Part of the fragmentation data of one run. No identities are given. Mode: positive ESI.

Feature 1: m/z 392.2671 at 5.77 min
No. M/Z Intensity
1 148.992 0.11
2 280.217 0.13
3 289.214 0.37
4 290.205 0.23
5 292.229 0.51
6 307.228 0.23
7 329.224 0.17
8 373.338 1.00
9 374.294 0.96
10 375.210 0.28

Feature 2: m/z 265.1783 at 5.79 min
No. M/Z Intensity
1 137.084 0.07
2 149.044 0.15
3 195.148 0.29
4 205.233 0.13
5 207.129 0.08
6 219.124 0.14
7 223.184 0.10
8 229.232 0.09
9 233.209 0.68
10 247.156 1.00

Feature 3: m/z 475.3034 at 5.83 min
No. M/Z Intensity
1 285.249 0.20
2 345.275 0.22
3 387.343 0.32
4 399.277 0.31
5 415.240 0.42
6 417.361 0.58
7 440.410 0.31
8 443.324 0.62
9 457.183 1.00
10 458.333 0.76

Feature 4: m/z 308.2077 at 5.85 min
No. M/Z Intensity
1 164.075 0.05
2 237.118 0.04
3 248.137 0.07
4 262.193 0.05
5 265.181 0.05
6 266.176 0.05
7 272.298 0.05
8 276.142 0.07
9 290.204 1.00
10 291.284 0.17

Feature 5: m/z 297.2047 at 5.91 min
No. M/Z Intensity
1 102.106 0.07
2 195.154 0.08
3 196.076 0.84
4 237.170 0.13
5 239.201 0.08
6 251.235 0.18
7 253.140 0.19
8 261.233 0.12
9 265.178 1.00
10 279.182 0.90

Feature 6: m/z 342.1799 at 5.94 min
No. M/Z Intensity
1 213.085 0.09
2 236.198 0.08
3 258.234 0.13
4 282.188 0.09
5 296.281 0.09
6 297.322 0.17
7 307.238 0.27
8 310.344 0.33
9 324.276 0.70
10 325.201 1.00

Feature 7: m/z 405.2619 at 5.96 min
No. M/Z Intensity
1 342.273 0.14
2 345.269 0.08
3 347.328 0.07
4 359.288 0.21
5 360.210 1.00
6 369.291 0.09
7 373.224 0.12
8 387.310 0.44
9 388.198 0.35
10 396.927 0.07

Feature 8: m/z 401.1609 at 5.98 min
No. M/Z Intensity
1 119.012 0.05
2 265.081 1.00
3 313.264 0.03
4 327.287 0.02
5 356.215 0.03
6 369.306 0.04
7 382.415 0.03
8 383.197 0.89
9 384.149 0.06
10 392.834 0.02

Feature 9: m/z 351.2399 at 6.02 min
No. M/Z Intensity
1 101.040 0.06
2 237.080 0.04
3 251.212 0.04
4 275.146 0.05
5 291.262 0.08
6 293.211 0.06
7 315.178 0.05
8 319.127 0.11
9 333.233 0.43
10 334.242 1.00

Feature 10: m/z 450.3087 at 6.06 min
No. M/Z Intensity
1 97.065 0.12
2 99.044 0.09
3 102.128 0.10
4 113.060 0.10
5 292.202 1.00
6 308.216 0.15
7 374.267 0.14
8 391.270 0.16
9 392.275 0.99
10 450.308 0.19

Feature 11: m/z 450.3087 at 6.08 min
No. M/Z Intensity
1 292.226 0.03
2 390.247 0.05
3 391.338 0.23
4 392.354 1.00
5 414.420 0.05
6 415.315 0.05
7 418.363 0.07
8 431.416 0.03
9 432.317 0.19
10 433.257 0.17

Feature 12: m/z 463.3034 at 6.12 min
No. M/Z Intensity
1 156.917 0.11
2 369.128 0.38
3 386.732 0.14
4 387.363 0.25
5 403.253 0.13
6 405.358 0.36
7 431.174 0.13
8 445.307 0.62
9 446.156 1.00
10 463.306 0.26

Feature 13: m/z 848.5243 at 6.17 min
No. M/Z Intensity
1 199.127 0.11
2 331.303 0.04
3 375.332 0.05
4 547.407 0.05
5 591.487 0.05
6 661.623 0.10
7 679.581 0.08
8 749.579 0.21
9 767.536 1.00
10 831.560 0.05

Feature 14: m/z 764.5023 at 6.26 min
No. M/Z Intensity
1 199.103 0.18
2 331.278 0.10
3 375.283 0.05
4 577.487 0.08
5 579.663 0.05
6 595.469 0.06
7 665.527 0.12
8 682.592 0.04
9 683.513 1.00
10 723.814 0.05

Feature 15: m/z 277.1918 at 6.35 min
No. M/Z Intensity
1 203.092 0.14
2 205.169 0.11
3 217.133 0.16
4 219.100 0.21
5 221.067 0.16
6 231.217 0.13
7 235.082 0.16
8 245.160 0.20
9 259.133 1.00
10 277.196 0.59

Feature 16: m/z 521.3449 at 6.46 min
No. M/Z Intensity
1 181.122 0.27
2 215.085 0.75
3 339.246 0.59
4 445.317 1.00
5 461.256 0.25
6 463.255 0.94
7 489.307 0.75
8 491.448 0.15
9 503.331 0.46
10 504.360 0.23

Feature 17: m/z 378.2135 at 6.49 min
No. M/Z Intensity
1 102.131 0.38
2 113.087 0.16
3 209.203 0.15
4 210.129 0.30
5 211.126 0.33
6 239.284 0.20
7 292.271 0.27
8 301.241 0.15
9 360.282 0.66
10 361.297 1.00

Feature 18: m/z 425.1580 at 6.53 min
No. M/Z Intensity
1 215.102 0.04
2 291.205 0.05
3 351.214 0.05
4 365.236 0.12
5 367.334 0.07
6 390.301 0.20
7 393.220 0.06
8 406.443 0.05
9 407.303 0.21
10 408.295 1.00

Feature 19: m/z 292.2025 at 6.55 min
No. M/Z Intensity
1 131.030 0.13
2 164.128 0.11
3 209.129 0.27
4 218.226 0.09
5 233.169 0.14
6 257.131 0.13
7 260.203 0.11
8 264.324 0.12
9 274.162 1.00
10 275.156 0.59

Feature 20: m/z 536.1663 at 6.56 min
No. M/Z Intensity
1 149.045 0.61
2 167.055 0.19
3 221.084 0.11
4 223.064 0.08
5 225.043 0.08
6 281.051 0.59
7 299.062 1.00
8 344.976 0.33
9 359.029 0.14
10 415.037 0.19

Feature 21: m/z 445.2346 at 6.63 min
No. M/Z Intensity
1 295.245 0.06
2 313.297 0.04
3 329.251 0.04
4 341.006 0.05
5 385.230 0.06
6 387.366 0.06
7 413.263 0.09
8 427.258 0.17
9 428.375 0.07
10 429.181 1.00

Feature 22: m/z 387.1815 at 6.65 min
No. M/Z Intensity
1 105.080 1.00
2 119.051 0.06
3 126.997 0.15
4 145.013 0.06
5 233.104 0.08
6 245.111 0.06
7 263.122 0.19
8 265.126 0.16
9 281.130 0.63
10 369.239 0.09

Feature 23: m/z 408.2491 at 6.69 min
No. M/Z Intensity
1 292.203 1.00
2 293.002 0.03
3 306.223 0.02
4 308.214 0.08
5 332.276 0.30
6 360.239 0.13
7 361.347 0.05
8 373.291 0.03
9 390.274 0.07
10 391.220 0.05

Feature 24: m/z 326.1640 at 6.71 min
No. M/Z Intensity
1 243.063 0.58
2 252.025 0.22
3 280.209 0.19
4 281.211 0.37
5 290.355 0.16
6 291.257 0.13
7 294.183 0.49
8 298.341 0.39
9 308.239 1.00
10 309.198 0.94

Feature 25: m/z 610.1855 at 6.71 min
No. M/Z Intensity
1 149.045 0.16
2 221.084 0.24
3 239.095 0.16
4 281.051 0.12
5 285.010 0.30
6 299.062 0.23
7 355.070 1.00
8 400.985 0.09
9 415.037 0.10
10 418.996 0.08

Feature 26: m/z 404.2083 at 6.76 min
No. M/Z Intensity
1 341.268 0.02
2 359.265 0.04
3 369.114 0.05
4 372.137 0.02
5 385.413 0.02
6 386.322 0.10
7 387.189 1.00

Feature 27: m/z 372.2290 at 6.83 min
No. M/Z Intensity
1 260.258 0.07
2 288.179 1.00
3 289.272 0.13
4 312.086 0.07
5 327.210 0.21
6 337.282 0.07
7 340.262 0.07
8 354.285 0.46
9 355.201 0.78
10 356.192 0.08

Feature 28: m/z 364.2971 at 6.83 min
No. M/Z Intensity
1 123.081 0.34
2 138.091 0.72
3 224.164 0.43
4 277.191 0.79
5 280.060 0.41
6 293.206 0.70
7 318.181 1.00
8 336.193 0.55
9 345.239 0.36
10 346.206 0.46

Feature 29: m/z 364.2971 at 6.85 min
No. M/Z Intensity
1 88.116 1.00
2 248.185 0.03
3 277.217 0.06
4 280.197 0.04
5 318.311 0.04
6 329.193 0.03
7 332.267 0.03
8 336.284 0.04
9 346.262 0.23
10 347.276 0.11

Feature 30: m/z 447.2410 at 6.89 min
No. M/Z Intensity
1 105.070 0.34
2 106.073 0.17
3 121.065 0.09
4 123.080 0.07
5 181.024 0.75
6 181.084 0.07
7 289.105 0.78
8 360.229 0.16
9 361.032 0.07
10 402.239 1.00

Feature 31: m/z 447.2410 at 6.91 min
No. M/Z Intensity
1 289.202 0.23
2 345.280 0.11
3 387.173 0.28
4 388.255 0.56
5 389.275 0.22
6 402.283 0.37
7 415.293 0.14
8 429.337 0.79
9 430.212 0.42
10 431.158 1.00

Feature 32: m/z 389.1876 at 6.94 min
No. M/Z Intensity
1 105.042 0.91
2 106.057 0.47
3 107.085 0.13
4 126.992 0.13
5 264.084 0.13
6 265.055 0.24
7 282.121 0.36
8 283.099 0.53
9 333.194 1.00
10 371.257 0.36

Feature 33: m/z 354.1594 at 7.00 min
No. M/Z Intensity
1 103.102 0.06
2 252.233 0.11
3 278.247 0.09
4 294.241 0.08
5 296.201 0.07
6 319.271 0.08
7 322.306 0.12
8 335.272 0.10
9 336.243 0.62
10 337.249 1.00

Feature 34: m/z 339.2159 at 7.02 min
No. M/Z Intensity
1 253.088 0.02
2 263.121 1.00
3 264.002 0.03
4 279.136 0.03
5 281.255 0.02
6 293.234 0.03
7 303.164 0.03
8 307.230 0.06
9 309.173 0.11
10 321.207 0.17

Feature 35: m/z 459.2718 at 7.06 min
No. M/Z Intensity
1 150.055 0.11
2 153.088 0.21
3 183.100 0.22
4 197.080 0.09
5 233.151 0.27
6 245.151 1.00
7 277.177 0.29
8 309.207 0.09
9 321.204 0.32
10 403.203 0.16

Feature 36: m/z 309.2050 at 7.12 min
No. M/Z Intensity
1 207.140 0.06
2 233.180 0.09
3 239.146 0.24
4 249.167 0.08
5 251.153 0.15
6 263.211 0.15
7 267.209 0.11
8 273.283 0.14
9 277.165 0.41
10 291.175 1.00

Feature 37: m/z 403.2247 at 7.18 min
No. M/Z Intensity
1 201.094 0.42
2 202.063 0.38
3 203.087 0.43
4 312.242 0.09
5 313.145 0.20
6 329.124 0.12
7 330.171 0.36
8 331.157 1.00
9 385.247 0.35
10 386.177 0.09

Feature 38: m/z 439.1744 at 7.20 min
No. M/Z Intensity
1 267.157 0.11
2 325.330 0.13
3 351.322 0.12
4 379.274 0.31
5 381.360 0.23
6 393.291 0.21
7 403.276 0.14
8 407.290 0.22
9 421.332 1.00
10 422.333 0.31

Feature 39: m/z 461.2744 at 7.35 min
No. M/Z Intensity
1 359.305 0.45
2 374.324 0.20
3 387.161 0.81
4 388.209 0.89
5 401.214 0.28
6 403.397 0.25
7 425.369 0.31
8 429.243 0.57
9 443.311 1.00
10 444.261 0.67

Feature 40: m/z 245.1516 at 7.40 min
No. M/Z Intensity
1 119.046 0.38
2 163.139 0.08
3 175.131 0.10
4 187.152 0.41
5 189.138 0.31
6 201.169 0.22
7 203.117 0.62
8 217.162 0.42
9 227.217 1.00
10 228.237 0.69

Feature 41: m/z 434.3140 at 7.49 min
No. M/Z Intensity
1 322.061 0.03
2 374.251 0.04
3 376.322 1.00
4 377.287 0.04
5 388.299 0.15
6 389.229 0.52
7 389.946 0.03
8 402.331 0.06
9 416.304 0.18
10 417.280 0.12

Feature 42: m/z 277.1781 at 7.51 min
No. M/Z Intensity
1 148.998 0.83
2 203.025 1.00
3 205.031 0.45
4 219.209 0.04
5 221.056 0.12
6 231.170 0.04
7 245.145 0.86
8 247.135 0.34
9 249.156 0.05
10 259.141 0.26

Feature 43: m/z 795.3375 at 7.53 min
No. M/Z Intensity
1 391.388 0.20
2 399.002 0.21
3 454.317 0.20
4 665.472 0.24
5 707.489 0.22
6 709.348 0.26
7 735.616 0.31
8 763.396 0.32
9 777.533 1.00
10 778.329 0.37

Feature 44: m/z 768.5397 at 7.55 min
No. M/Z Intensity
1 381.337 0.26
2 393.466 0.25
3 485.310 0.21
4 708.396 0.29
5 715.457 0.25
6 728.179 0.43
7 733.608 0.79
8 736.528 0.26
9 750.759 0.72
10 751.693 1.00

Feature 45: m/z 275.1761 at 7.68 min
No. M/Z Intensity
1 215.195 0.04
2 217.165 0.04
3 218.142 0.07
4 219.064 1.00
5 229.127 0.05
6 233.230 0.03
7 243.131 0.04
8 247.143 0.05
9 257.127 0.21
10 258.205 0.03

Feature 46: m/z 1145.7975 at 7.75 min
No. M/Z Intensity
1 438.058 0.23
2 829.467 0.29
3 901.655 0.54
4 977.742 0.88
5 993.521 0.19
6 1054.391 0.20
7 1058.578 0.41
8 1096.921 0.15
9 1125.158 1.00
10 1137.306 0.70

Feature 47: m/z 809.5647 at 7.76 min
No. M/Z Intensity
1 376.284 0.32
2 416.316 0.22
3 434.321 1.00
4 624.747 0.26
5 677.580 0.27
6 711.841 0.33
7 724.473 0.20
8 777.552 0.60
9 791.675 0.50
10 792.738 0.25

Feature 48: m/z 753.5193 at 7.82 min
No. M/Z Intensity
1 106.903 0.04
2 280.698 0.03
3 376.259 0.63
4 377.263 1.00
5 378.265 0.61
6 408.981 0.04
7 414.071 0.03
8 482.901 0.04
9 503.822 0.03
10 684.999 0.03

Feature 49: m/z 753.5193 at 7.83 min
No. M/Z Intensity
1 376.312 0.58
2 377.293 1.00
3 378.260 0.62

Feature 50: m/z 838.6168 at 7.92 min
No. M/Z Intensity
1 582.528 0.02
2 653.715 1.00
3 717.382 0.03
4 766.099 0.03
5 778.373 0.02
6 779.412 0.03
7 803.278 0.04
8 806.812 0.03
9 820.450 0.09
10 821.552 0.16

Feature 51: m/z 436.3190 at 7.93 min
No. M/Z Intensity
1 98.985 0.05
2 135.080 0.04
3 202.106 0.02
4 227.083 0.13
5 341.177 0.04
6 345.136 0.04
7 376.259 0.13
8 377.263 1.00
9 378.267 0.03
10 419.207 0.14

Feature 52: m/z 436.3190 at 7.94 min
No. M/Z Intensity
1 376.356 0.19
2 377.336 0.68
3 418.372 0.05
4 419.270 1.00
5 420.117 0.02

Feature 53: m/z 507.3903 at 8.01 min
No. M/Z Intensity
1 132.051 1.00
2 376.326 0.17
3 377.319 0.03
4 419.420 0.03
5 420.382 0.06
6 447.347 0.08
7 449.359 0.06
8 475.162 0.07
9 489.388 0.25
10 490.308 0.07

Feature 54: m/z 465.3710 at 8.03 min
No. M/Z Intensity
1 376.312 0.47
2 377.312 0.71
3 378.315 1.00
4 379.234 0.05
5 403.190 0.07
6 405.423 0.15
7 433.276 0.08
8 446.750 0.06
9 447.437 0.24
10 456.685 0.05

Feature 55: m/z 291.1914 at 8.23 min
No. M/Z Intensity
1 149.059 0.25
2 209.133 0.72
3 231.167 0.13
4 233.187 0.12
5 245.213 0.21
6 255.208 0.21
7 259.200 0.11
8 263.160 0.23
9 273.165 1.00
10 274.215 0.61

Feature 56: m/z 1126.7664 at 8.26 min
No. M/Z Intensity
1 491.282 0.79
2 749.201 0.41
3 802.087 0.58
4 821.170 0.97
5 838.620 0.51
6 860.846 0.41
7 904.480 0.40
8 994.757 0.69
9 1046.040 1.00
10 1094.846 0.81

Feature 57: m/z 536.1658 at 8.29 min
No. M/Z Intensity
1 149.045 0.46
2 167.055 0.15
3 221.084 0.10
4 223.064 0.10
5 281.051 0.54
6 299.062 1.00
7 341.018 0.07
8 344.977 0.21
9 359.029 0.16
10 415.037 0.43

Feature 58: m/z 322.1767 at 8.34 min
No. M/Z Intensity
1 238.274 0.25
2 248.230 0.13
3 250.249 0.26
4 266.315 0.12
5 286.243 0.09
6 287.291 0.09
7 290.288 0.74
8 303.332 0.33
9 304.233 1.00
10 305.336 0.64

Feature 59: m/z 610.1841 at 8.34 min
No. M/Z Intensity
1 149.045 0.16
2 221.084 0.25
3 239.095 0.17
4 281.051 0.12
5 285.010 0.28
6 299.062 0.21
7 355.070 1.00
8 400.985 0.10
9 415.037 0.11
10 418.996 0.08

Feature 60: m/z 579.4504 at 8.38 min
No. M/Z Intensity
1 144.109 0.90
2 204.092 0.67
3 301.154 0.25
4 302.228 0.25
5 309.224 0.50
6 315.199 0.19
7 502.334 0.69
8 519.361 0.76
9 547.355 1.00
10 562.350 0.35

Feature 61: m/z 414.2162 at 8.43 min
No. M/Z Intensity
1 313.318 0.10
2 327.139 0.11
3 351.311 0.12
4 354.276 0.11
5 356.300 0.12
6 369.303 0.17
7 379.389 0.22
8 395.388 0.14
9 396.323 0.96
10 397.262 1.00

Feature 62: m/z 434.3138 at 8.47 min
No. M/Z Intensity
1 202.127 0.08
2 319.371 0.10
3 322.027 0.11
4 322.962 0.18
5 334.840 0.35
6 374.324 0.07
7 376.267 1.00
8 385.014 0.34
9 416.380 0.33
10 417.292 0.91

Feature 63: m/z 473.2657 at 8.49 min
No. M/Z Intensity
1 253.182 0.19
2 265.240 0.40
3 409.396 0.18
4 413.377 0.22
5 415.313 0.42
6 425.414 0.30
7 441.312 0.53
8 454.381 0.27
9 455.348 1.00
10 456.407 0.46

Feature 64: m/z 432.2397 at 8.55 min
No. M/Z Intensity
1 209.041 0.05
2 210.946 0.08
3 318.946 0.09
4 320.955 0.48
5 322.084 0.09
6 322.986 0.38
7 374.358 0.11
8 387.280 0.28
9 414.358 0.22
10 415.287 1.00

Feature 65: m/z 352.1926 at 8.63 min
No. M/Z Intensity
1 122.930 0.09
2 222.174 0.12
3 265.171 0.10
4 282.287 0.15
5 292.236 0.09
6 294.254 0.15
7 316.290 0.17
8 320.167 0.11
9 334.289 1.00
10 335.335 0.53

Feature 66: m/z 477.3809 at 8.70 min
No. M/Z Intensity
1 102.102 1.00
2 209.097 0.88
3 364.302 0.22
4 365.306 0.10
5 376.289 0.29
6 390.307 0.19
7 419.304 0.08
8 445.316 0.09
9 459.180 0.29
10 460.326 0.29

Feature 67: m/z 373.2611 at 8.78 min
No. M/Z Intensity
1 271.242 0.07
2 297.213 0.06
3 299.274 0.07
4 313.248 0.06
5 317.189 0.21
6 327.053 0.06
7 341.195 0.07
8 355.276 1.00
9 356.174 0.53
10 357.107 0.07

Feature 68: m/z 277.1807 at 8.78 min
No. M/Z Intensity
1 93.070 0.13
2 109.101 0.60
3 135.080 0.13
4 137.096 0.19
5 149.060 0.81
6 215.143 0.15
7 217.159 0.29
8 245.117 0.14
9 259.169 0.24
10 277.177 1.00

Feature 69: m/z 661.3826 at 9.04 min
No. M/Z Intensity
1 529.426 0.13
2 587.528 0.15
3 601.384 0.34
4 602.549 0.32
5 603.540 0.15
6 625.615 0.23
7 629.440 0.16
8 643.578 1.00
9 644.645 0.75
10 653.002 0.54

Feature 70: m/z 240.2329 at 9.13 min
No. M/Z Intensity
1 112.121 0.07
2 138.101 0.05
3 153.159 0.04
4 154.174 0.03
5 166.138 0.06
6 168.216 0.05
7 194.172 0.14
8 204.247 0.06
9 222.175 1.00
10 223.256 0.43

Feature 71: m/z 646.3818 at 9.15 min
No. M/Z Intensity
1 201.028 0.05
2 401.265 0.13
3 511.325 0.02
4 529.295 0.20
5 583.443 0.06
6 600.482 0.03
7 601.403 1.00

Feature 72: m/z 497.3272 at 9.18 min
No. M/Z Intensity
1 381.248 0.10
2 409.415 0.09
3 410.217 1.00
4 423.359 0.14
5 437.207 0.34
6 439.336 0.26
7 461.231 0.12
8 465.343 0.14
9 479.316 0.92
10 480.328 0.24

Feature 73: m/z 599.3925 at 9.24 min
No. M/Z Intensity
1 216.083 0.29
2 298.197 1.00
3 302.205 0.13
4 385.269 0.94
5 416.241 0.48
6 467.403 0.56
7 543.158 0.09
8 567.452 0.05
9 581.306 0.12
10 582.389 0.06

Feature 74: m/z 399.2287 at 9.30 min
No. M/Z Intensity
1 129.068 0.18
2 255.193 1.00
3 273.201 0.19
4 299.179 0.22
5 339.262 0.22
6 341.314 0.11
7 363.195 0.70
8 367.321 0.17
9 381.274 0.53
10 382.246 0.15

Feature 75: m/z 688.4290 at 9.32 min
No. M/Z Intensity
1 430.114 0.22
2 431.087 0.78
3 432.141 0.77
4 433.182 0.63
5 601.403 0.39
6 612.438 0.20
7 628.376 0.27
8 653.331 0.22
9 670.567 1.00
10 671.583 0.55

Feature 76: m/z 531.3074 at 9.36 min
No. M/Z Intensity
1 376.393 0.13
2 387.311 0.18
3 457.224 0.13
4 471.329 0.34
5 473.355 0.22
6 496.451 0.12
7 499.364 0.30
8 513.219 1.00
9 514.502 0.33
10 522.452 0.17

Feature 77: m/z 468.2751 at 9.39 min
No. M/Z Intensity
1 405.358 0.13
2 407.312 0.13
3 408.337 0.24
4 410.322 0.56
5 432.355 0.23
6 433.282 0.29
7 436.431 0.16
8 449.387 0.33
9 450.270 1.00
10 451.293 0.66

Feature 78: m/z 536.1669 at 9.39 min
No. M/Z Intensity
1 149.045 0.48
2 167.056 0.16
3 221.084 0.10
4 223.064 0.10
5 281.051 0.57
6 299.062 1.00
7 341.018 0.08
8 344.977 0.21
9 359.029 0.16
10 415.037 0.45

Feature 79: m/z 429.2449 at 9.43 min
No. M/Z Intensity
1 318.936 0.16
2 341.067 0.22
3 343.099 0.04
4 411.291 0.07
5 412.272 1.00
6 413.234 0.02

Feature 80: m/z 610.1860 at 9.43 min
No. M/Z Intensity
1 149.045 0.43
2 221.084 0.49
3 239.095 0.32
4 281.051 0.29
5 285.010 0.99
6 299.062 0.49
7 344.977 0.17
8 355.070 1.00
9 400.985 0.25
10 418.995 0.18

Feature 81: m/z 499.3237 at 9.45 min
No. M/Z Intensity
1 116.107 1.00
2 123.041 0.05
3 123.081 0.05
4 123.117 0.06
5 184.169 0.58
6 198.185 0.08
7 267.244 0.09
8 302.196 0.20
9 399.284 0.20
10 412.217 0.07

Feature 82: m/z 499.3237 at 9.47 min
No. M/Z Intensity
1 116.086 0.46
2 184.211 0.82
3 302.190 0.67
4 399.373 0.84
5 439.358 0.50
6 441.330 0.57
7 467.379 0.48
8 481.426 1.00
9 482.415 0.57
10 490.684 0.69

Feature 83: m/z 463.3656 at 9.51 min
No. M/Z Intensity
1 123.081 0.04
2 275.009 0.04
3 278.308 0.02
4 320.990 0.02
5 351.038 0.05
6 367.238 0.02
7 376.260 1.00
8 382.973 0.02
9 401.669 0.02
10 407.102 0.23

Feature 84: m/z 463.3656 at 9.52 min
No. M/Z Intensity
1 376.341 1.00
2 403.342 0.03
3 404.427 0.04
4 405.336 0.03
5 407.182 0.40
6 431.363 0.06
7 444.697 0.02
8 445.367 0.25
9 446.208 0.36

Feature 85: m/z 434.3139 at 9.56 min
No. M/Z Intensity
1 322.954 0.11
2 334.785 0.05
3 357.329 0.04
4 374.318 0.04
5 376.359 0.20
6 389.297 0.07
7 415.742 0.04
8 416.460 0.22
9 417.296 1.00
10 417.925 0.04

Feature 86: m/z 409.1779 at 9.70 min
No. M/Z Intensity
1 309.292 0.06
2 335.341 0.05
3 349.271 0.08
4 351.297 0.07
5 373.362 0.07
6 374.407 0.23
7 377.334 0.07
8 390.389 0.09
9 391.361 1.00
10 392.371 0.33

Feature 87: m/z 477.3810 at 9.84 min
No. M/Z Intensity
1 102.061 0.64
2 250.154 0.10
3 376.382 0.19
4 390.250 0.13
5 417.213 0.10
6 441.402 0.10
7 445.315 0.12
8 459.379 0.40
9 460.271 0.59
10 468.477 1.00

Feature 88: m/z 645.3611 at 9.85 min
No. M/Z Intensity
1 140.143 0.11
2 220.048 0.03
3 251.128 0.04
4 311.126 0.31
5 321.240 0.05
6 357.147 1.00
7 465.255 0.03
8 495.164 0.03
9 507.328 0.20
10 529.045 0.03

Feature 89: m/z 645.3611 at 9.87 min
No. M/Z Intensity
1 321.315 0.29
2 357.248 0.87
3 477.199 0.32
4 507.474 0.50
5 533.499 0.29
6 585.284 0.34
7 587.531 0.34
8 601.517 0.30
9 627.380 1.00
10 628.362 0.45

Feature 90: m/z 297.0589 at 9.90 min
No. M/Z Intensity
1 116.107 0.20
2 149.019 0.06
3 165.193 0.04
4 175.012 0.37
5 223.977 0.05
6 233.202 0.10
7 251.180 0.08
8 261.222 0.13
9 279.216 1.00
10 280.090 0.05

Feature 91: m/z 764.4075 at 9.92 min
No. M/Z Intensity
1 287.165 0.10
2 301.178 0.48
3 315.193 0.14
4 487.338 0.76
5 501.340 0.80
6 579.684 0.04
7 615.282 0.08
8 629.424 0.13
9 687.464 1.00
10 747.458 0.13

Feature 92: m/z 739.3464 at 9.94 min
No. M/Z Intensity
1 451.388 0.29
2 473.284 0.96
3 593.443 0.53
4 609.434 0.30
5 651.372 0.27
6 679.489 0.95
7 681.443 0.41
8 707.504 0.35
9 721.437 1.00
10 722.351 0.50

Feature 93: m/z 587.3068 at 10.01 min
No. M/Z Intensity
1 187.139 0.27
2 201.184 0.58
3 255.196 0.22
4 387.286 1.00
5 441.332 0.53
6 515.287 0.32
7 529.427 0.30
8 555.401 0.22
9 569.399 0.77
10 570.411 0.51

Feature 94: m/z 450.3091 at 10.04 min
No. M/Z Intensity
1 106.901 0.02
2 308.197 0.68
3 374.243 0.43
4 377.261 0.04
5 392.254 1.00
6 450.311 0.10

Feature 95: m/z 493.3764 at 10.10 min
No. M/Z Intensity
1 102.090 0.60
2 135.088 0.04
3 209.096 0.03
4 325.150 0.05
5 392.259 1.00
6 393.300 0.04
7 433.292 0.03
8 435.258 0.07
9 475.406 0.13
10 476.326 0.08

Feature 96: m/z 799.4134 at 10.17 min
No. M/Z Intensity
1 511.255 0.18
2 695.415 0.29
3 723.383 0.16
4 726.836 0.23
5 739.472 0.37
6 741.480 1.00
7 764.361 0.14
8 767.589 0.25
9 781.407 0.43
10 782.295 0.22

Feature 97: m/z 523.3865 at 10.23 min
No. M/Z Intensity
1 132.056 1.00
2 393.349 0.09
3 421.228 0.07
4 436.333 0.11
5 463.322 0.22
6 465.375 0.21
7 491.414 0.08
8 505.251 0.50
9 506.142 0.15
10 507.114 0.10

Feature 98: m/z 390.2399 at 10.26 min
No. M/Z Intensity
1 223.096 0.05
2 306.189 1.00
3 307.150 0.19
4 362.259 0.07
5 372.283 0.06

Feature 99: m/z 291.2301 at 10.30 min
No. M/Z Intensity
1 151.073 0.10
2 221.151 1.00
3 291.229 0.28

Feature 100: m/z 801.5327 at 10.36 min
No. M/Z Intensity
1 467.300 0.32
2 575.379 0.22
3 671.481 0.29
4 716.879 0.35
5 725.523 0.23
6 741.564 0.48
7 743.544 0.53
8 765.583 0.22
9 766.572 0.27
10 783.647 1.00

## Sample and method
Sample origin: Homo sapiens
MS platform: LTQ Orbitrap Velos
Study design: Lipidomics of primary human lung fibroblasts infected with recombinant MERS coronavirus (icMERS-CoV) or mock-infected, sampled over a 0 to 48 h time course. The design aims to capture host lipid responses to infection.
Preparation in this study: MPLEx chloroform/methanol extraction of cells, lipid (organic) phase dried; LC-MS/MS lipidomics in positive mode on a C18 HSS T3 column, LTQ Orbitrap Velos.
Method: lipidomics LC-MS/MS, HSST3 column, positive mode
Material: primary lung fibroblasts
Time: 0 h
Treatment: icMERS-CoV infection
Dataset: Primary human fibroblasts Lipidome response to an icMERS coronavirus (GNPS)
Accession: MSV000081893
